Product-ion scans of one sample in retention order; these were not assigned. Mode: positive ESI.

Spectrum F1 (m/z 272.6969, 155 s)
m/z;relative abundance
269.1981;47
260.9110;53
239.0444;40
236.1760;44
232.9300;51
212.9398;38
211.1500;47
185.1297;75
184.0912;41
175.1433;37
166.1463;48
166.0694;46
157.1026;52
155.1227;54
135.1043;37
132.1031;55
129.1009;100
114.1283;48

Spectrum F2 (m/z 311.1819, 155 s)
m/z;relative abundance
300.1053;57
295.9173;55
294.1875;50
292.0580;59
288.9357;56
288.9069;52
285.2012;48
280.1354;58
267.1098;62
256.1311;65
243.1698;64
155.0830;52
147.1140;68
136.0780;62
130.1066;73
129.1044;100
115.0870;48
110.0716;73

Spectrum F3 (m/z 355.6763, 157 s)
m/z;relative abundance
276.1544;20
258.1512;30
215.1404;21
215.1040;26
211.1418;20
193.0976;96
187.1072;35
182.0464;31
181.0641;21
152.0619;21
147.1145;41
137.0816;28
136.0775;100
130.0878;44
129.1029;50
124.0669;25
116.0706;20
110.0723;20

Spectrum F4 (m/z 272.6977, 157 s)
m/z;relative abundance
269.9242;40
262.0856;43
238.9182;42
226.0862;40
202.0725;39
197.0067;46
188.0793;45
180.9723;42
176.9045;46
168.9258;57
167.0167;47
156.0138;40
141.1431;40
139.0865;54
129.1041;92
127.0865;72
120.0865;89
110.0736;100

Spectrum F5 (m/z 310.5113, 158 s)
m/z;relative abundance
279.1769;7
272.1312;8
262.1442;8
243.1915;6
226.1570;42
225.1005;6
217.0853;10
195.1175;6
147.1149;7
136.0753;11
130.0857;7
129.1031;90
121.0871;17
120.0819;100
110.0719;10
103.0566;13
99.0924;7
98.0598;7

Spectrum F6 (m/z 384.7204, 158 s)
m/z;relative abundance
358.2107;59
325.1879;48
285.1823;34
244.1687;100
229.1573;23
226.1563;27
215.1059;22
211.1466;42
187.1081;27
183.0776;46
173.0946;75
155.0826;74
147.1143;34
137.0795;22
136.0756;35
129.1033;54
110.0715;30
102.0546;26

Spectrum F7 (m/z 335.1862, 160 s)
m/z;relative abundance
322.1435;12
321.1435;12
320.1393;28
292.1433;18
282.1336;15
281.1273;100
263.1191;32
235.1213;22
209.1041;31
201.1267;14
180.0783;19
147.1150;16
136.0766;24
129.1046;18
124.0887;15
120.0668;49
110.0732;26
102.0553;15

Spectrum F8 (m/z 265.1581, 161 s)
m/z;relative abundance
230.9436;24
206.0869;23
191.0660;35
178.1402;23
166.0873;32
158.0488;23
158.0117;22
157.0247;23
152.0731;25
137.0055;22
131.0454;23
130.0669;40
129.1026;77
120.0823;100
111.0767;27
110.0770;24
103.0564;27
96.0468;22

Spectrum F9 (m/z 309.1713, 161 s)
m/z;relative abundance
288.9272;25
269.9229;29
213.1276;26
201.1242;41
197.1303;24
187.1106;33
175.1205;52
173.1333;33
158.0925;30
156.1042;24
143.1207;27
142.0867;28
140.0858;30
130.0889;29
129.1043;100
129.0685;27
120.0830;27
110.0726;32

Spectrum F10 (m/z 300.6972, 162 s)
m/z;relative abundance
291.1236;47
272.1423;42
259.1115;85
246.9457;42
244.1772;51
240.1375;44
229.7788;38
211.1201;47
201.1275;47
157.1350;100
157.1008;34
155.1252;47
147.1140;36
136.0734;43
130.0485;35
129.1040;95
112.0864;39
110.0726;45

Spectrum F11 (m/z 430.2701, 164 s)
m/z;relative abundance
225.1263;28
215.1405;23
199.1122;26
189.1251;24
185.0592;26
183.1119;24
169.1379;24
167.0479;27
154.0999;35
147.1151;26
146.0269;24
131.1206;48
129.1040;100
129.0675;24
127.0877;34
116.0724;24
110.0707;35
93.0474;23

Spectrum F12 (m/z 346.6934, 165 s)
m/z;relative abundance
320.1765;31
303.1467;71
261.1265;24
258.1515;17
240.1393;22
218.1140;19
213.0871;22
201.1253;100
200.1431;20
195.0729;17
188.0765;17
187.1126;21
173.1297;22
156.1043;21
136.0760;45
129.1036;52
120.0835;17
110.0721;26

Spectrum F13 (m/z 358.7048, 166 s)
m/z;relative abundance
357.1924;100
329.1941;54
287.1674;36
286.1643;80
269.1273;34
244.1325;30
215.1408;36
201.0914;38
197.1284;38
183.1159;31
179.0992;32
173.0947;43
129.1034;95
120.0805;58
118.0859;54
112.0882;48
110.0733;58
102.0564;38

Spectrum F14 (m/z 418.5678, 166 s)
m/z;relative abundance
395.7169;26
355.1760;25
343.1649;27
240.1395;31
233.1176;27
227.1113;24
226.1528;26
221.0990;32
217.0834;34
189.0901;46
187.1474;39
186.0879;35
182.0823;32
143.1184;100
136.0750;24
130.1068;34
129.1034;77
110.0716;27

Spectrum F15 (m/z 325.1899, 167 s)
m/z;relative abundance
320.1306;31
311.1339;25
272.1769;26
265.1213;27
251.1097;33
239.1205;30
233.1337;27
214.0943;27
185.1013;35
175.1196;34
166.0866;28
141.1038;26
136.0772;39
130.1039;35
129.1047;100
120.0816;40
111.0893;28
110.0766;27

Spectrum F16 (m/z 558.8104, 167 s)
m/z;relative abundance
541.3029;52
486.2666;52
431.2009;51
419.6623;41
411.1904;44
363.7259;45
357.1027;43
356.1100;52
319.1454;42
314.0668;54
313.0661;100
215.1430;62
210.0254;49
185.1667;53
171.1152;75
169.0965;48
143.1208;83
102.0562;49

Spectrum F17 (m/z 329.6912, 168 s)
m/z;relative abundance
329.6902;16
294.1592;13
269.1445;12
268.1434;100
252.1108;13
246.1851;13
240.1486;37
226.1546;14
201.1252;14
199.1143;12
194.1131;16
186.1227;12
147.1144;11
130.0858;11
129.1042;56
121.0863;14
120.0813;33
115.0886;22

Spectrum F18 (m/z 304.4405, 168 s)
m/z;relative abundance
286.1554;24
268.1690;27
263.9065;43
260.1949;21
252.9046;20
243.9121;23
240.1373;39
225.1599;33
223.1109;21
208.1118;29
199.1090;25
175.0406;23
136.0757;51
130.0872;41
129.1036;100
120.0811;45
113.0740;34
110.0708;45

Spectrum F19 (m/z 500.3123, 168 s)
m/z;relative abundance
313.1905;28
299.1740;33
288.1612;21
273.1585;40
270.1425;21
256.1338;23
229.1572;33
213.1624;62
200.1032;23
188.1135;20
187.1098;100
185.1661;39
185.1306;15
172.1119;17
157.1361;58
155.0829;24
129.1041;28
118.0874;41

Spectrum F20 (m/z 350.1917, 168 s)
m/z;relative abundance
350.1891;25
270.1466;26
269.1664;29
259.0293;24
211.1196;26
203.1061;24
187.1451;60
173.1281;26
156.0757;56
155.1202;24
143.1195;32
136.0760;39
130.0702;32
129.1029;100
120.0818;35
115.0882;27
110.0738;27
102.0563;31

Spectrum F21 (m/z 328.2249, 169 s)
m/z;relative abundance
270.1958;8
257.1411;7
256.1344;14
253.1397;8
243.2039;8
240.1349;7
230.1646;8
229.1571;100
216.1443;9
215.1415;83
201.1209;7
183.1504;11
182.0835;19
136.0763;19
130.0853;8
121.0849;7
120.0820;77
116.0722;8

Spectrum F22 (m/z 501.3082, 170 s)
m/z;relative abundance
313.1917;39
299.1753;69
297.1030;39
244.1645;37
229.1584;66
226.1550;37
203.1048;38
187.1115;100
185.1648;40
185.1306;46
172.1099;42
171.1144;36
157.1355;83
155.0835;51
138.0534;42
129.1048;84
120.0832;37
101.0715;64

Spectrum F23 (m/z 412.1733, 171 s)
m/z;relative abundance
325.1884;32
276.1614;45
261.0924;31
256.1300;37
244.1337;32
215.1420;100
201.1228;59
187.1115;33
186.0886;35
182.0837;35
171.0626;37
170.0613;88
159.0933;92
136.0771;65
130.0897;42
129.1029;92
110.0739;42
102.0571;40

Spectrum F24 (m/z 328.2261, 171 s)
m/z;relative abundance
325.0863;39
272.1390;27
251.1164;29
229.1589;89
226.1191;41
215.1392;38
212.0607;28
211.1089;33
172.9719;27
171.0795;45
168.1077;30
165.0834;27
155.1202;36
151.0647;27
129.1031;91
120.0819;100
110.0713;69
103.0573;27

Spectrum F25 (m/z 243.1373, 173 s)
m/z;relative abundance
200.0435;72
196.0553;66
189.0576;56
186.0188;53
183.0585;59
179.0870;71
175.0591;60
172.0336;57
167.0112;100
144.0663;66
142.0382;61
141.0036;55
140.0069;60
124.0248;52
116.0691;63
107.0490;69
96.0448;59
91.0540;55

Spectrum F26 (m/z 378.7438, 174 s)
m/z;relative abundance
371.2429;100
370.2646;49
343.2501;39
308.1737;30
301.1254;28
267.1781;27
258.1582;33
256.1325;98
241.1303;30
234.1432;23
230.1523;27
167.0915;27
147.1159;29
136.0753;32
132.1034;32
129.1035;67
120.0822;47
110.0716;33

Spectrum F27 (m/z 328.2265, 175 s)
m/z;relative abundance
305.1739;31
294.1807;36
292.1124;31
286.1040;37
253.0629;30
230.1228;31
217.1305;35
215.1430;100
183.0962;32
173.1264;43
172.1083;40
160.0769;31
129.1018;42
120.0843;74
116.0755;50
110.0728;52
107.0490;38
104.0549;31

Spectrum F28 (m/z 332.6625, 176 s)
m/z;relative abundance
254.1322;22
253.1316;87
251.1062;61
247.1105;23
237.1250;47
235.1225;57
217.1398;37
192.1018;25
169.1355;29
156.0781;94
149.0631;23
147.1128;50
136.0774;100
130.0887;44
129.1024;88
120.0821;29
119.0516;38
110.0730;82

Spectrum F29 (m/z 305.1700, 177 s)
m/z;relative abundance
295.1874;8
294.1844;24
262.1381;9
259.1114;10
245.1403;8
244.1331;19
226.1211;38
209.0958;31
201.1266;8
184.1102;18
174.1319;11
173.1311;56
166.0880;7
130.1095;8
129.1043;100
128.1107;7
120.0819;33
100.0211;7

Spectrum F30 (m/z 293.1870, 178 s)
m/z;relative abundance
273.1320;31
261.1328;31
244.1697;33
237.0975;33
210.1042;30
201.1257;42
200.1196;31
197.1632;42
195.0812;32
183.1550;35
183.1150;57
179.9723;31
147.1143;49
146.1327;30
142.0857;31
130.0670;47
129.1040;100
120.0839;55

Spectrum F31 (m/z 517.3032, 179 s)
m/z;relative abundance
410.2411;46
355.1785;47
315.1718;55
297.1606;92
287.1775;100
272.1783;77
270.1512;46
269.1655;55
237.1382;49
218.1346;49
213.0934;64
202.0854;84
201.1257;82
185.0994;57
159.0838;64
129.1030;99
115.0486;44
110.0720;60

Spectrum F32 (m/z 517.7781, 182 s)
m/z;relative abundance
513.5992;21
497.2577;32
458.8964;28
433.8680;19
400.7050;22
385.2016;20
299.1335;21
243.1480;21
230.1505;33
229.1532;31
219.1333;37
201.0875;100
187.1100;31
185.1702;26
183.1150;21
173.0933;54
132.1037;23
102.0549;40

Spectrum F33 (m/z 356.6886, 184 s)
m/z;relative abundance
343.1471;33
311.1460;39
282.1459;38
246.1395;50
245.0977;41
203.0750;56
201.1228;57
181.1135;49
175.0747;41
173.1343;41
165.0553;36
157.0620;36
155.0830;38
147.1135;38
143.0790;34
129.1041;100
120.0811;52
110.0714;44

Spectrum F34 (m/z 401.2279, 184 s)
m/z;relative abundance
345.1953;34
331.1245;38
328.1610;33
302.1513;34
245.0809;35
229.1259;54
223.1036;37
217.0876;34
215.1467;41
213.1621;35
185.0972;35
184.1101;37
173.1263;39
171.1201;39
167.0813;33
141.1053;41
136.0764;54
120.0831;100

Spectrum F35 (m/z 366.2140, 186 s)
m/z;relative abundance
315.0991;7
301.1634;7
298.1573;14
244.1689;8
244.1367;9
217.1205;34
201.1266;26
186.1238;13
174.1331;9
173.1313;100
170.0617;11
166.0873;14
159.0950;21
155.1177;7
136.0746;13
129.1046;17
120.0815;17
110.0707;8

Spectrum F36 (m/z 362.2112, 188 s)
m/z;relative abundance
344.4082;15
322.0781;17
318.9047;16
242.1839;15
229.1585;18
215.1404;55
201.1251;25
187.1045;24
184.0669;15
175.0895;16
157.1114;21
153.0993;20
136.0753;22
129.1043;24
121.0836;28
120.0831;100
113.0762;21
110.0722;32

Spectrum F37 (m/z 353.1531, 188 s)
m/z;relative abundance
345.2212;37
333.8098;33
331.2172;40
310.1541;41
309.1415;83
302.1601;34
297.7586;37
281.9037;36
240.1657;38
239.1500;45
211.1112;36
175.1196;56
172.0858;52
166.0925;52
159.0972;34
136.0763;53
132.1023;54
120.0802;100

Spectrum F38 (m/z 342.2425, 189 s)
m/z;relative abundance
325.0792;18
265.1942;12
242.1991;13
230.1642;17
229.1572;100
223.0650;12
204.0975;12
197.1045;12
186.1247;11
183.1531;26
170.0643;21
164.0444;12
155.0856;18
130.0648;25
129.1050;17
120.0834;32
113.0710;17
110.0722;23

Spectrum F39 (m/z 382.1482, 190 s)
m/z;relative abundance
320.1042;23
259.0773;45
247.0797;31
233.0933;24
213.0683;40
201.0684;32
200.0395;47
187.0563;33
178.0880;67
173.0724;69
160.0444;94
146.0603;38
127.0511;35
120.0823;43
118.0644;25
115.0228;22
114.0374;31
106.0658;100

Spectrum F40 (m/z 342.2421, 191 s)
m/z;relative abundance
281.0889;50
255.0423;44
253.1065;50
242.2010;49
236.0792;46
232.8237;46
229.1561;79
197.1056;40
195.0534;40
193.0961;41
191.1029;40
169.1112;41
155.0820;42
141.1069;47
140.0843;41
129.1001;85
120.0811;100
110.0717;94

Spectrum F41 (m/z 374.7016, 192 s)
m/z;relative abundance
330.9233;17
311.0980;20
276.1727;15
233.1293;15
229.1584;100
217.0848;54
215.1418;14
199.0717;21
181.0658;29
167.0479;12
157.0639;16
143.1208;22
136.0763;15
130.1086;18
130.0630;15
129.1032;71
120.0818;35
102.0563;22

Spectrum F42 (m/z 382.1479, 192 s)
m/z;relative abundance
340.1923;28
333.0866;28
308.0733;19
285.1239;29
267.0806;19
260.0501;19
245.0884;22
195.1158;25
187.1483;31
173.0736;20
165.0323;19
155.0820;26
143.1181;42
136.0795;27
132.0840;26
129.1027;36
120.0812;100
110.0719;38

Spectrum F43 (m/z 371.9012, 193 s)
m/z;relative abundance
336.8749;18
250.1208;21
245.0811;18
231.1557;19
229.1583;100
217.0833;46
215.1400;31
200.0591;18
183.0854;18
181.0599;24
171.1140;30
159.0863;19
157.1358;33
143.1189;92
132.1040;19
129.1044;80
120.0816;30
102.0551;18

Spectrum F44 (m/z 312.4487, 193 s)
m/z;relative abundance
288.0990;39
284.1309;58
283.8920;34
270.1922;56
268.9311;34
262.8950;36
258.1057;36
252.9102;48
235.1190;45
225.1724;74
180.1566;37
157.1098;45
156.0809;100
129.1033;97
120.0824;44
120.0543;34
118.0846;35
110.0742;84

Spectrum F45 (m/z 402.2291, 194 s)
m/z;relative abundance
350.1678;8
302.6694;16
254.1630;33
236.1526;9
229.1566;11
227.1437;8
220.1409;8
215.1409;8
203.1034;15
201.1228;19
187.1470;8
174.1316;10
173.1297;100
155.0818;9
143.1191;10
129.1044;12
128.1098;8
120.0841;25

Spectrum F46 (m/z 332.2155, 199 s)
m/z;relative abundance
330.1952;19
307.1559;16
306.1574;36
304.2108;20
299.1545;23
250.0925;17
235.1220;100
209.1059;56
207.1286;20
199.1803;26
198.0649;17
181.1089;34
136.0775;23
132.1035;34
132.0795;23
130.0689;26
120.0815;32
110.0724;17

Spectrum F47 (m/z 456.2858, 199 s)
m/z;relative abundance
413.2708;25
394.2179;20
389.2156;24
314.6718;19
243.1108;19
231.1664;27
229.1572;100
225.1326;18
215.1263;23
214.1209;39
213.1286;19
201.1268;29
200.1436;45
187.1136;25
186.1241;22
173.1338;24
166.0876;28
159.0914;31

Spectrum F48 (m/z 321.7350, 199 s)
m/z;relative abundance
318.1482;38
290.8974;38
282.0540;32
238.0976;46
225.1029;62
211.1185;54
209.1039;58
195.1201;34
191.0853;34
183.1182;31
175.1275;32
147.1159;52
143.1181;37
136.0771;45
129.1023;95
120.0815;100
119.0512;32
95.0895;37

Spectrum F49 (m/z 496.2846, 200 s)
m/z;relative abundance
494.7089;78
469.2845;41
445.6690;44
427.3677;36
426.2330;38
411.2105;38
401.1679;43
305.6886;38
286.1786;36
279.1671;44
217.0829;90
216.1580;38
215.1404;50
213.0886;44
143.1171;52
136.0768;56
132.1042;64
120.0835;100

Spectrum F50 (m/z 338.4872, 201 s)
m/z;relative abundance
329.6775;32
283.1815;46
278.3097;31
275.7790;34
255.1440;36
246.1801;32
226.1693;56
223.1213;34
214.1191;45
199.1088;63
155.0918;41
132.1023;48
129.1048;100
124.0869;31
120.0820;75
116.0734;32
114.0943;36
110.0729;42

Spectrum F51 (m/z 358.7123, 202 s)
m/z;relative abundance
327.2033;18
316.1150;29
313.1873;21
302.8940;23
272.8881;17
269.0878;17
263.1469;20
254.1658;40
229.1108;27
207.1482;17
201.1118;23
194.1335;25
185.1031;17
173.1317;100
166.0906;18
129.1035;26
120.0815;35
102.0575;18

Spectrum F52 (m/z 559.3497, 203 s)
m/z;relative abundance
410.2336;41
382.2522;56
374.1923;54
315.1721;99
298.1591;67
297.1602;82
287.1778;93
269.1648;40
245.1933;43
243.1404;45
240.1393;57
228.1366;50
202.1263;51
171.1160;46
159.0887;100
155.0806;40
129.1047;94
120.0833;69

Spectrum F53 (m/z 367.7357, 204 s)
m/z;relative abundance
343.1548;23
330.1510;24
319.1337;32
307.1553;34
306.1616;52
236.1266;86
235.1209;100
226.1221;25
185.1303;36
173.1308;29
166.0675;29
165.9258;21
158.1398;45
157.1349;86
132.1039;26
129.1008;53
120.0812;30
110.0752;21

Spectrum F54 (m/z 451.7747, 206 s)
m/z;relative abundance
408.7162;23
396.3467;21
396.2318;22
394.2298;19
389.6633;24
388.9016;27
369.6939;19
365.1125;19
361.6642;20
320.1462;19
234.1435;25
229.1618;21
201.1287;25
187.1117;19
159.1120;100
132.1041;44
129.1033;41
120.0799;31

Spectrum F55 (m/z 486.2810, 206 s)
m/z;relative abundance
477.2551;63
468.2061;77
447.5462;62
419.2581;62
383.2082;67
380.8742;63
373.2843;100
341.2576;66
303.1746;95
229.1585;89
215.1482;68
212.1523;77
209.0996;64
188.0738;80
186.1266;86
173.0968;80
129.1051;70
118.0846;80

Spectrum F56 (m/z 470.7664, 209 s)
m/z;relative abundance
446.2662;29
413.2712;18
341.2260;23
261.1617;21
259.0946;18
246.1936;18
245.1895;30
233.1661;58
228.1370;100
215.1372;17
213.0879;18
203.1093;16
200.1407;55
155.1188;21
136.0775;21
132.1008;27
121.0846;24
120.0824;78

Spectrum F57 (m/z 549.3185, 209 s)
m/z;relative abundance
546.7887;80
527.3187;92
519.0172;64
510.3148;81
509.3023;87
498.4888;66
453.9813;69
427.2303;85
369.1786;74
263.1468;72
229.1571;95
215.1400;64
205.0967;75
203.1399;68
203.1036;67
185.1702;64
129.1023;100
120.0853;71

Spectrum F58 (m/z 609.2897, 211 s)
m/z;relative abundance
609.2843;53
600.7735;66
587.8054;62
521.0090;41
505.7008;43
490.2224;44
487.1930;43
330.1283;68
286.1787;61
279.1716;48
277.1290;62
273.1361;100
263.1448;68
263.0994;53
231.1202;58
229.1586;53
215.1091;57
159.1140;39

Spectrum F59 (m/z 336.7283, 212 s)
m/z;relative abundance
327.2465;22
300.1414;22
299.2198;30
297.0413;28
296.9132;26
292.9212;25
269.1596;22
264.1355;22
258.1090;34
240.1003;31
239.1028;23
188.0721;100
166.0864;21
159.0939;29
131.0704;38
129.0671;24
120.0806;75
110.0730;58

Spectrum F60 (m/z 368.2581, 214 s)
m/z;relative abundance
356.2383;32
339.2386;31
320.8838;29
301.1128;29
297.1305;29
293.9418;28
287.9909;28
255.0867;31
231.1323;28
186.1540;51
178.1428;31
159.0956;36
158.1186;51
144.1027;100
120.0815;57
116.1093;44
116.0793;30
115.0763;44

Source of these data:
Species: Homo sapiens
MS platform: maXis
Run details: extract: ethyl acetate then methanol; material: sputum; method: Bruker maXis qTOF, positive mode, LC-MS/MS; clinical group: cystic fibrosis
Data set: CF Sputum Samples Exacerbation Longitudinal
MassIVE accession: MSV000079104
